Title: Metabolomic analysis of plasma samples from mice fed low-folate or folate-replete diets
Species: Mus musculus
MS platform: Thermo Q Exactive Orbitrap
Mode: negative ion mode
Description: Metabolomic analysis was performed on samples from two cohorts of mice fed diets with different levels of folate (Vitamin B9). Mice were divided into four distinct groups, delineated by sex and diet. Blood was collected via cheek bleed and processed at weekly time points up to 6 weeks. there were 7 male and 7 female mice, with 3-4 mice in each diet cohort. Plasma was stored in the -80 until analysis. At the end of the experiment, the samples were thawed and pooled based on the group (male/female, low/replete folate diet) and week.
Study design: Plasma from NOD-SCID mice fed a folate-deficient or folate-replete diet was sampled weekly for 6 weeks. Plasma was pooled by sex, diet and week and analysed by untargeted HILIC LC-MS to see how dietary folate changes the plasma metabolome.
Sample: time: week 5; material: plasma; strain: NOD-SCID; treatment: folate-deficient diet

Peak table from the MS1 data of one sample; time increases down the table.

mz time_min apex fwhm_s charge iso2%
220.147 17.80 1.0e5 18 - -
123.971 17.82 4.4e5 27 - -
277.925 17.82 4.4e5 16 - -
122.972 17.82 2.8e5 25 - -
343.898 17.82 1.8e5 17 - -
468.856 17.82 1.6e5 16 - -
378.887 17.82 1.4e5 17 - -
102.990 17.82 1.1e5 22 - -
633.298 17.84 3.7e5 16 2 -
860.053 17.84 3.1e5 21 - -
294.891 17.84 3.0e5 20 - -
163.015 17.84 2.2e5 22 - -
229.025 17.84 1.7e5 22 - -
760.759 17.84 1.5e5 17 - -
101.989 17.84 1.5e5 18 - -
246.899 17.84 1.4e5 21 - -
878.215 17.84 1.3e5 10 - -
189.009 17.84 1.1e5 21 - -
186.973 17.84 1.1e5 23 - -
83.726 17.84 1.0e5 18 - -
82.087 17.84 1.0e5 13 - -
228.838 17.84 9.6e4 10 - -
335.062 17.84 8.7e4 21 - -
269.928 17.86 5.3e5 16 - -
970.689 17.86 4.7e5 16 - -
950.693 17.86 4.6e5 13 - -
362.892 17.86 3.0e5 17 - -
164.978 17.86 1.8e5 21 - -
866.724 17.86 1.7e5 16 - -
944.027 17.86 1.5e5 10 - -
235.171 17.86 1.5e5 12 - -
180.927 17.86 1.2e5 18 - -
123.004 17.86 1.2e5 21 - -
813.739 17.86 1.1e5 7 - -
99.007 17.86 8.9e4 18 - -
295.041 17.86 8.9e4 16 - -
401.084 17.86 8.5e4 14 - -
70.313 17.86 7.8e4 10 - -
295.406 17.88 5.0e5 16 - -
792.245 17.88 4.6e5 9 - -
686.281 17.88 4.3e5 15 2 -
134.973 17.88 4.0e5 21 - -
754.088 17.88 4.0e5 16 - -
772.250 17.88 3.6e5 20 - -
560.318 17.88 3.1e5 15 2 -
825.231 17.88 3.1e5 14 - -
270.929 17.88 2.7e5 20 - -
522.864 17.88 1.8e5 21 - -
142.983 17.88 1.8e5 18 - -
402.885 17.88 1.8e5 18 - -
683.444 17.88 1.8e5 24 - -
315.403 17.88 1.6e5 11 - -
100.002 17.88 1.5e5 20 - -
653.796 17.88 1.2e5 16 - -
100.219 17.88 1.1e5 18 - -
73.728 17.88 1.1e5 20 - -
400.658 17.88 1.0e5 15 - -
897.710 17.90 5.1e5 18 1 -
789.408 17.90 4.0e5 13 - -
256.927 17.90 3.9e5 21 - -
91.640 17.90 3.7e5 13 - -
739.262 17.90 2.8e5 18 2 -
732.096 17.90 2.7e5 9 - -
389.878 17.90 2.4e5 14 - -
845.229 17.90 2.1e5 18 - -
654.791 17.90 2.0e5 13 - -
183.984 17.90 1.6e5 11 - -
103.414 17.90 1.6e5 10 - -
692.786 17.90 1.3e5 15 - -
754.422 17.90 1.3e5 22 3 -
165.974 17.90 1.2e5 16 - -
73.978 17.90 9.5e4 13 - -
163.995 17.90 8.8e4 15 - -
162.966 17.92 5.2e5 21 - -
480.854 17.92 4.9e5 14 - -
802.743 17.92 4.4e5 24 - -
666.283 17.92 3.4e5 14 - -
482.872 17.92 3.3e5 18 - -
156.955 17.92 2.8e5 15 - -
580.314 17.92 2.7e5 14 2 -
983.677 17.92 2.6e5 13 - -
838.062 17.92 2.5e5 21 - -
162.906 17.92 2.4e5 20 - -
162.951 17.92 2.2e5 22 - -
237.933 17.92 2.1e5 14 - -
403.877 17.92 1.8e5 14 - -
898.209 17.92 1.7e5 9 2 -
454.353 17.92 1.4e5 21 2 -
162.949 17.92 1.4e5 18 - -
527.331 17.92 1.1e5 13 - -
185.976 17.92 1.1e5 12 - -
124.002 17.92 1.1e5 20 - -
789.742 17.92 1.1e5 7 - -
190.956 17.94 3.7e5 22 - -
719.267 17.94 3.3e5 16 - -
767.418 17.94 3.1e5 30 - -
296.920 17.94 3.0e5 20 - -
188.933 17.94 2.9e5 24 - -
613.302 17.94 2.8e5 13 - -
303.910 17.94 2.7e5 16 - -
79.865 17.94 1.9e5 10 - -
162.972 17.94 1.3e5 16 - -
188.871 17.94 1.1e5 20 - -
334.736 17.94 8.8e4 11 - -
508.837 17.96 4.4e5 16 - -
767.752 17.96 1.5e5 14 - -
185.972 17.96 1.4e5 18 - -
171.961 17.98 3.5e5 22 - -
188.949 17.98 3.0e5 16 - -
122.963 17.98 2.8e5 16 - -
141.982 17.98 1.6e5 27 - -
103.414 17.98 1.2e5 6 - -
122.974 17.98 1.1e5 9 - -
266.930 17.98 1.0e5 19 - -
101.024 17.98 1.0e5 8 - -
244.964 17.98 9.2e4 9 - -
696.775 18.00 1.7e5 22 - -
184.973 18.02 8.7e4 5 - -
122.933 18.02 8.7e4 7 - -
122.963 18.03 1.9e5 7 - -
895.373 18.03 1.9e5 9 - -
372.894 18.03 9.9e4 27 - -
878.214 18.03 9.2e4 12 - -
286.891 18.03 5.8e4 8 - -
803.072 18.03 5.7e4 8 - -
94.982 18.03 4.1e4 6 - -
306.922 18.05 1.0e5 8 - -
200.958 18.07 1.0e5 12 - -
860.386 18.09 8.1e4 9 - -
312.012 18.09 7.2e4 10 - -
206.940 18.09 5.9e4 5 - -
246.930 18.09 5.3e4 10 - -
339.900 18.11 3.9e5 10 - -
869.726 18.11 1.1e5 7 - -
222.916 18.11 6.2e4 14 - -
730.774 18.13 1.5e5 7 - -
122.963 18.13 1.4e5 10 - -
783.758 18.13 1.3e5 8 3 -
914.722 18.13 1.3e5 11 - -
624.809 18.13 1.3e5 8 - -
551.828 18.13 1.3e5 8 - -
383.894 18.13 9.8e4 16 - -
571.826 18.13 9.7e4 9 - -
836.741 18.13 9.5e4 8 - -
890.048 18.13 7.4e4 5 - -
797.414 18.13 6.9e4 6 - -
423.887 18.13 6.3e4 7 - -
874.049 18.13 3.8e4 6 - -
490.859 18.15 3.2e5 13 - -
763.762 18.15 1.3e5 9 - -
710.778 18.15 1.0e5 11 - -
746.748 18.15 9.0e4 14 - -
816.742 18.15 8.8e4 10 - -
116.929 18.15 8.4e4 20 - -
762.093 18.15 6.3e4 6 - -
303.234 18.15 3.7e4 9 - -
849.402 18.15 3.6e4 5 - -
392.882 18.17 3.6e5 14 - -
359.896 18.17 3.2e5 12 - -
808.757 18.17 2.4e5 11 - -
286.917 18.17 1.9e5 11 - -
530.852 18.17 1.8e5 14 - -
604.811 18.17 1.3e5 11 - -
657.795 18.17 1.1e5 8 - -
677.792 18.17 1.0e5 10 - -
905.697 18.17 6.9e4 8 - -
922.707 18.17 5.8e4 5 - -
832.715 18.17 5.6e4 8 - -
190.977 18.17 5.5e4 15 - -
748.762 18.17 4.7e4 7 - -
518.842 18.17 4.2e4 6 - -
514.878 18.17 3.6e4 9 - -
596.825 18.19 2.3e5 14 - -
296.941 18.19 2.3e5 12 - -
355.874 18.19 2.2e5 11 - -
211.958 18.19 1.9e5 15 - -
562.801 18.19 1.6e5 13 - -
840.706 18.19 1.6e5 12 - -
640.783 18.19 1.1e5 8 - -
317.922 18.19 1.0e5 13 - -
587.800 18.19 8.8e4 11 - -
673.771 18.19 8.7e4 9 - -
702.791 18.19 8.4e4 12 - -
125.900 18.19 8.3e4 16 - -
799.732 18.19 7.5e4 8 - -
543.841 18.19 5.4e4 7 - -
669.803 18.19 5.2e4 6 - -
878.708 18.19 5.1e4 6 - -
251.950 18.19 5.0e4 9 - -
616.822 18.19 4.8e4 7 - -
885.698 18.19 4.4e4 5 - -
254.969 18.19 3.6e4 8 - -
456.835 18.21 4.9e5 12 - -
628.774 18.21 1.8e5 11 - -
368.921 18.21 1.4e5 13 - -
375.870 18.21 1.4e5 11 - -
946.672 18.21 9.6e4 8 - -
693.767 18.21 8.0e4 7 - -
351.909 18.21 7.6e4 11 - -
726.750 18.21 7.0e4 7 - -
